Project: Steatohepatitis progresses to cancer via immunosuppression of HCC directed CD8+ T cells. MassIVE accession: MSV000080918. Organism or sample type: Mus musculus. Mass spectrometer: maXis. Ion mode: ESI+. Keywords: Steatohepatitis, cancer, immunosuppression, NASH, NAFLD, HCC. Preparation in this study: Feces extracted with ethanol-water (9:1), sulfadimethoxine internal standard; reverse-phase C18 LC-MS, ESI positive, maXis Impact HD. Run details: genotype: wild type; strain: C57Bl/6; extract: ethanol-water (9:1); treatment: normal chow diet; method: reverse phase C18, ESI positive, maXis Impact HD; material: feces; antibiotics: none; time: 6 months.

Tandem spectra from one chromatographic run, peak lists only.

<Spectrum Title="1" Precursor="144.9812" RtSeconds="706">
<mz_array>104.0465 117.9639 118.9676 119.9731 121.9653 123.9635 129.0398 131.9603 132.9543 133.9559 144.9811</mz_array>
<intensity_array>7 12 6 6 51 11 9 28 9 4 100</intensity_array>
</Spectrum>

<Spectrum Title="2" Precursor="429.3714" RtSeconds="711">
<mz_array>81.0722 107.9678 115.0373 121.0657 145.0786 150.0330 157.0950 161.0941 185.1344 203.0289 212.0442 226.9509 229.1640 247.0247 286.1672 370.7927 403.1953 412.3677 417.2989 426.7315 427.3040 429.3728</mz_array>
<intensity_array>13 10 13 11 10 12 12 13 14 11 13 11 14 10 12 11 12 16 16 14 26 100</intensity_array>
</Spectrum>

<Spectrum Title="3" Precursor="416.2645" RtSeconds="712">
<mz_array>93.0653 127.0374 130.9934 149.0936 167.0963 183.0390 184.0686 209.0778 218.0271 270.0999 272.0677 333.7279 386.7299 394.2478 395.7542 396.2523 396.7480 397.2530 404.7514 405.2628 405.7611 406.2629</mz_array>
<intensity_array>12 15 12 10 10 13 11 11 20 11 18 11 12 11 100 80 29 62 36 60 34 24</intensity_array>
</Spectrum>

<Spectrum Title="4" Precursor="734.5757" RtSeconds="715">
<mz_array>125.0001 184.0729 190.0114 238.2533 247.2426 282.2828 300.2983 313.2768 517.3248 554.5210 555.5067 556.5366 572.4559 572.5286 573.5286 589.3765 597.4404 639.0821 707.1635 732.5392 732.5895 734.5745</mz_array>
<intensity_array>11 100 10 13 12 61 11 29 14 53 21 11 16 54 28 12 10 12 11 12 13 61</intensity_array>
</Spectrum>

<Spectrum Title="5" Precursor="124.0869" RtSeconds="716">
<mz_array>111.9972 124.0867</mz_array>
<intensity_array>3 100</intensity_array>
</Spectrum>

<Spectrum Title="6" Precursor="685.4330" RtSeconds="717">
<mz_array>81.0363 89.0590 121.1022 147.1113 184.0720 190.9998 195.0006 226.9424 255.2113 267.0637 277.1135 291.2118 361.2043 421.1824 499.3654 525.3859 552.3763 598.9108 642.1238 681.5749 683.4556 685.4409</mz_array>
<intensity_array>6 5 6 5 23 5 4 5 5 5 5 5 5 5 5 6 5 5 5 5 7 100</intensity_array>
</Spectrum>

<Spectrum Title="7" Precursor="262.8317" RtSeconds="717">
<mz_array>118.9741 133.1053 147.0755 148.0855 170.9250 178.0043 179.1182 185.8839 187.1100 189.0971 210.8875 220.8698 220.9806 222.8779 228.9824 235.8947 238.8751 240.8862 248.0751 253.9039 256.9028 261.1325</mz_array>
<intensity_array>64 100 59 55 91 52 55 32 50 30 39 77 41 55 45 34 36 61 77 32 66 50</intensity_array>
</Spectrum>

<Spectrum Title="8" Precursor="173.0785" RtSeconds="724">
<mz_array>87.0421 89.9068 90.9476 128.1330 133.9263 137.9666 151.9390 169.9410 173.0779</mz_array>
<intensity_array>5 12 8 13 23 8 11 9 100</intensity_array>
</Spectrum>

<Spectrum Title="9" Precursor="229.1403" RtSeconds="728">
<mz_array>118.9592 140.9945 144.0538 145.9572 162.0474 162.9084 163.9648 181.9801 184.8708 186.9409 229.1419</mz_array>
<intensity_array>10 5 6 8 9 7 16 9 16 9 100</intensity_array>
</Spectrum>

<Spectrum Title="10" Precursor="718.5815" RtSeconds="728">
<mz_array>184.0705 239.2316 264.2687 272.2531 284.2923 300.2830 302.2997 490.0915 536.4962 537.5176 538.3785 538.4266 538.5250 539.5302 555.5144 555.5376 556.5283 557.5376 558.5412 715.4021 715.4974 716.4519</mz_array>
<intensity_array>52 7 11 7 13 20 8 8 9 8 7 10 45 9 8 9 100 46 9 16 9 9</intensity_array>
</Spectrum>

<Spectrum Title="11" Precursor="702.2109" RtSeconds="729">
<mz_array>207.0348 223.0634 225.0415 227.0213 281.0504 285.0073 297.0813 299.0615 341.0132 355.0688 356.0693 357.0649 359.0249 371.1004 372.0998 373.0964 429.0861 430.0909 431.0914 445.1254 446.1223 698.9526</mz_array>
<intensity_array>20 51 44 14 17 14 17 77 19 74 39 17 31 100 38 21 38 14 15 40 29 16</intensity_array>
</Spectrum>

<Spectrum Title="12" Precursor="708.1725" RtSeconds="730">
<mz_array>223.0639 224.0640 225.0413 297.0790 299.0652 301.0558 355.0751 357.0661 358.0660 371.1048 372.1083 373.0979 374.0995 431.0856 446.1169 447.1134 448.1114 449.1148 663.4479 705.2128 705.4545 708.1688</mz_array>
<intensity_array>13 7 6 5 6 7 5 9 9 6 5 14 9 5 9 7 6 9 5 5 5 100</intensity_array>
</Spectrum>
